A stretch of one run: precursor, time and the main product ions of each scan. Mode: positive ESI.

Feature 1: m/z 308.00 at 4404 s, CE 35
m/z, INTENSITY
201.95, 16
243.89, 58
245.02, 7
265.94, 44
279.88, 100
290.02, 6
307.88, 96

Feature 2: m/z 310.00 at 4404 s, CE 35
m/z, INTENSITY
201.89, 4
203.96, 8
209.08, 4
243.91, 16
245.83, 36
246.95, 4
267.84, 39
281.93, 93
291.99, 6
309.88, 100

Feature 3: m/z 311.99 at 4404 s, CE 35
m/z, INTENSITY
113.96, 4
203.90, 11
205.90, 5
210.94, 5
245.90, 28
247.76, 13
269.76, 40
283.95, 98
293.98, 11
295.05, 6
312.00, 100

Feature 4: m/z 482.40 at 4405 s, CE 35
m/z, INTENSITY
283.09, 80
464.42, 11
465.05, 100

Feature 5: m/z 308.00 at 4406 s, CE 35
m/z, INTENSITY
201.89, 16
208.96, 4
243.89, 53
245.02, 7
265.88, 45
279.88, 100
290.07, 6
307.92, 91

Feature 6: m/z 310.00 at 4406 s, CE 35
m/z, INTENSITY
201.86, 4
203.90, 7
244.00, 16
245.08, 4
245.93, 36
267.83, 43
281.84, 100
309.88, 96

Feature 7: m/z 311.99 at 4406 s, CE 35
m/z, INTENSITY
203.87, 6
245.89, 30
247.12, 7
247.96, 20
269.76, 35
283.83, 97
294.03, 14
312.00, 100

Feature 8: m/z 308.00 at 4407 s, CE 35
m/z, INTENSITY
174.90, 4
201.92, 13
209.01, 4
243.93, 55
245.01, 7
265.87, 41
279.88, 86
307.92, 100

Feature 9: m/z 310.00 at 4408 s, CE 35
m/z, INTENSITY
201.92, 4
203.90, 10
243.92, 16
245.22, 5
245.95, 32
247.04, 5
267.75, 36
281.87, 100
292.05, 5
309.88, 90

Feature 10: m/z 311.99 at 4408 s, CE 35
m/z, INTENSITY
113.87, 4
203.90, 8
205.97, 5
245.96, 29
246.88, 5
247.89, 15
269.83, 30
283.80, 83
294.03, 15
295.02, 6
312.04, 100

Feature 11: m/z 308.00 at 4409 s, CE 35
m/z, INTENSITY
201.85, 13
207.97, 4
208.98, 4
243.86, 50
245.02, 9
265.82, 38
279.93, 93
290.04, 7
307.94, 100

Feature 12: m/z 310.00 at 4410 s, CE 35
m/z, INTENSITY
201.91, 6
203.83, 11
243.93, 20
245.06, 4
245.96, 34
246.92, 4
267.87, 40
281.95, 94
292.12, 5
309.88, 100

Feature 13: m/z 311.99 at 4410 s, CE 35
m/z, INTENSITY
203.96, 7
205.85, 4
209.01, 3
245.97, 27
247.00, 5
248.00, 8
269.78, 27
283.84, 74
294.01, 9
294.98, 3
312.01, 100

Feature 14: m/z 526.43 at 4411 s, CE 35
m/z, INTENSITY
327.08, 100
508.94, 56

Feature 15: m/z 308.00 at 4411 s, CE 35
m/z, INTENSITY
201.99, 14
207.92, 4
209.04, 5
243.94, 54
244.97, 8
265.80, 48
279.88, 100
290.18, 8
307.88, 91

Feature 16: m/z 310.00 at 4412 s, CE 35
m/z, INTENSITY
201.89, 6
203.96, 11
208.02, 4
243.91, 19
245.86, 38
246.97, 7
267.84, 42
281.94, 95
292.06, 7
309.89, 100

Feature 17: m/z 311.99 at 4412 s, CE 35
m/z, INTENSITY
203.86, 10
246.03, 33
247.03, 5
247.90, 16
269.81, 36
276.20, 3
282.38, 3
283.98, 79
294.03, 8
295.01, 3
312.05, 100

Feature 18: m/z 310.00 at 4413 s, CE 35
m/z, INTENSITY
201.87, 6
203.91, 10
243.96, 19
245.24, 5
245.93, 33
267.92, 43
281.89, 94
292.00, 5
309.92, 100

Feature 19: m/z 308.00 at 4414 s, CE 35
m/z, INTENSITY
201.87, 16
208.00, 6
208.92, 4
243.89, 58
245.00, 6
265.84, 47
279.86, 93
290.04, 6
307.90, 100

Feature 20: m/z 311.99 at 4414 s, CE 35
m/z, INTENSITY
113.97, 3
203.75, 6
205.94, 4
246.01, 26
246.93, 7
248.03, 16
266.95, 3
269.84, 30
270.96, 4
283.87, 78
293.94, 11
312.03, 100

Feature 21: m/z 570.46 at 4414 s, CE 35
m/z, INTENSITY
371.07, 100
541.17, 9
541.92, 7
553.07, 35

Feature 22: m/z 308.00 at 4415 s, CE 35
m/z, INTENSITY
201.92, 13
208.02, 5
243.99, 59
245.06, 7
265.84, 42
279.89, 100
290.13, 7
307.92, 99

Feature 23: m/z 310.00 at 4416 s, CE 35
m/z, INTENSITY
202.00, 5
203.92, 8
243.97, 18
245.96, 36
267.87, 42
281.92, 100
309.91, 100

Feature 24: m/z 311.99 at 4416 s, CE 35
m/z, INTENSITY
113.97, 3
203.91, 8
205.80, 6
241.90, 3
245.92, 25
246.93, 6
248.00, 15
254.15, 3
269.86, 25
284.00, 65
294.00, 11
294.96, 6
312.09, 100

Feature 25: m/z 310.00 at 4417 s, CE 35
m/z, INTENSITY
201.92, 5
203.84, 8
243.88, 18
245.83, 43
267.96, 41
281.93, 94
309.92, 100

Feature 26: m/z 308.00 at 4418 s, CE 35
m/z, INTENSITY
201.91, 18
208.04, 5
209.03, 6
243.93, 55
244.91, 8
265.93, 44
279.86, 99
290.11, 6
307.92, 100

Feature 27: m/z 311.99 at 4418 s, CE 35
m/z, INTENSITY
203.85, 7
205.93, 4
245.95, 22
247.12, 4
248.01, 13
269.78, 36
283.92, 90
294.06, 10
294.99, 4
312.04, 100

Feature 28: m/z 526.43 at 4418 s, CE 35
m/z, INTENSITY
327.08, 100
508.46, 7
509.08, 49

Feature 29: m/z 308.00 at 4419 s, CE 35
m/z, INTENSITY
201.85, 16
208.24, 5
243.99, 58
244.95, 7
265.83, 41
279.87, 98
290.04, 8
307.90, 100

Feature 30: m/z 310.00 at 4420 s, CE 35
m/z, INTENSITY
201.92, 6
203.87, 9
243.94, 19
245.94, 39
246.97, 4
267.89, 42
281.88, 99
292.08, 5
309.90, 100

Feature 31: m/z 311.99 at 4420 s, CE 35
m/z, INTENSITY
203.89, 6
205.93, 6
209.95, 3
245.91, 36
247.20, 6
247.95, 15
267.12, 3
269.81, 35
283.94, 70
294.04, 10
294.99, 4
311.98, 100

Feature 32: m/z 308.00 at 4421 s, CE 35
m/z, INTENSITY
201.93, 15
207.96, 5
208.98, 5
243.98, 60
245.11, 7
265.90, 41
279.89, 99
290.06, 8
307.88, 100

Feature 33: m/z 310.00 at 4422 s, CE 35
m/z, INTENSITY
201.87, 5
203.83, 12
243.95, 21
245.39, 7
246.06, 31
246.94, 4
267.88, 44
281.91, 95
291.93, 5
309.93, 100

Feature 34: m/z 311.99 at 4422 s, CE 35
m/z, INTENSITY
203.85, 7
206.00, 4
210.13, 3
245.90, 26
246.99, 4
247.97, 12
269.75, 30
283.88, 72
294.28, 11
295.03, 3
311.96, 100

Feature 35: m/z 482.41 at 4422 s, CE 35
m/z, INTENSITY
283.07, 84
464.49, 19
465.15, 100

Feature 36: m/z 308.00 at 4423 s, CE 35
m/z, INTENSITY
201.91, 15
243.94, 54
245.04, 9
265.87, 40
279.87, 97
290.09, 7
307.95, 100

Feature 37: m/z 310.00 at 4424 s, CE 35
m/z, INTENSITY
201.92, 5
203.93, 10
243.91, 19
245.83, 38
247.00, 5
267.92, 45
281.92, 100
292.17, 5
309.92, 96

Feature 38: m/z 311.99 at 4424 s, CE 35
m/z, INTENSITY
203.80, 7
205.82, 4
211.06, 6
245.94, 35
247.07, 7
247.96, 15
269.78, 43
283.86, 91
294.11, 9
311.92, 100

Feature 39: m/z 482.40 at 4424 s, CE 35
m/z, INTENSITY
283.06, 62
464.97, 100

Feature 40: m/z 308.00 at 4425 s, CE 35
m/z, INTENSITY
201.97, 15
207.99, 6
208.99, 4
243.96, 55
245.00, 7
265.84, 39
279.90, 92
290.07, 7
307.94, 100

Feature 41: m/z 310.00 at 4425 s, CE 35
m/z, INTENSITY
203.90, 9
244.00, 20
245.15, 4
245.96, 32
247.05, 5
267.77, 42
281.90, 100
309.92, 96

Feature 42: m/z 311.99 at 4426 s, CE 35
m/z, INTENSITY
203.80, 7
205.93, 8
211.10, 5
245.89, 35
246.89, 4
247.92, 16
254.28, 4
269.85, 44
283.90, 94
293.95, 15
311.98, 100

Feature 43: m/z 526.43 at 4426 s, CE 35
m/z, INTENSITY
327.14, 100
508.94, 52

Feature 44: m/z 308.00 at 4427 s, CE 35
m/z, INTENSITY
201.95, 16
207.94, 4
209.04, 5
243.96, 52
245.00, 6
265.86, 42
279.90, 100
290.20, 5
307.92, 99

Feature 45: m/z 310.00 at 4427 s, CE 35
m/z, INTENSITY
201.83, 5
203.94, 9
243.98, 20
245.91, 36
246.98, 6
267.85, 45
281.92, 98
292.06, 5
309.93, 100

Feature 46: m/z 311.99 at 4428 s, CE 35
m/z, INTENSITY
203.89, 8
205.93, 5
245.94, 40
247.15, 7
248.02, 18
269.87, 39
283.97, 100
293.98, 11
294.85, 7
311.99, 93

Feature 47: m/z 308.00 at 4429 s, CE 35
m/z, INTENSITY
201.86, 17
208.01, 5
243.90, 53
244.96, 7
265.85, 46
279.93, 100
290.09, 6
307.91, 92

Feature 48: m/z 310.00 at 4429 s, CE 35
m/z, INTENSITY
201.90, 5
203.88, 10
243.97, 19
245.37, 6
245.99, 33
247.07, 6
267.87, 41
281.90, 100
292.20, 4
309.93, 93

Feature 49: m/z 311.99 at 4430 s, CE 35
m/z, INTENSITY
114.05, 5
203.85, 7
205.91, 4
245.99, 30
247.99, 19
269.82, 37
283.87, 95
294.03, 12
295.07, 5
311.91, 100

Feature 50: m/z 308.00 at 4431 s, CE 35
m/z, INTENSITY
201.80, 18
209.07, 5
243.95, 57
245.02, 8
265.83, 44
279.92, 100
290.00, 5
307.91, 97

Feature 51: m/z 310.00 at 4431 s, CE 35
m/z, INTENSITY
201.83, 5
203.92, 9
243.92, 17
245.92, 37
247.07, 5
267.90, 45
281.90, 100
309.89, 97

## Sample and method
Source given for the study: Solanum lycopersicum
MS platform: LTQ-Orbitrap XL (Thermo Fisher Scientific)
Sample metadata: isolate: KTP001; tissue: fruit; dev stage: stage 2 fruit; organism: Solanum lycopersicum
Data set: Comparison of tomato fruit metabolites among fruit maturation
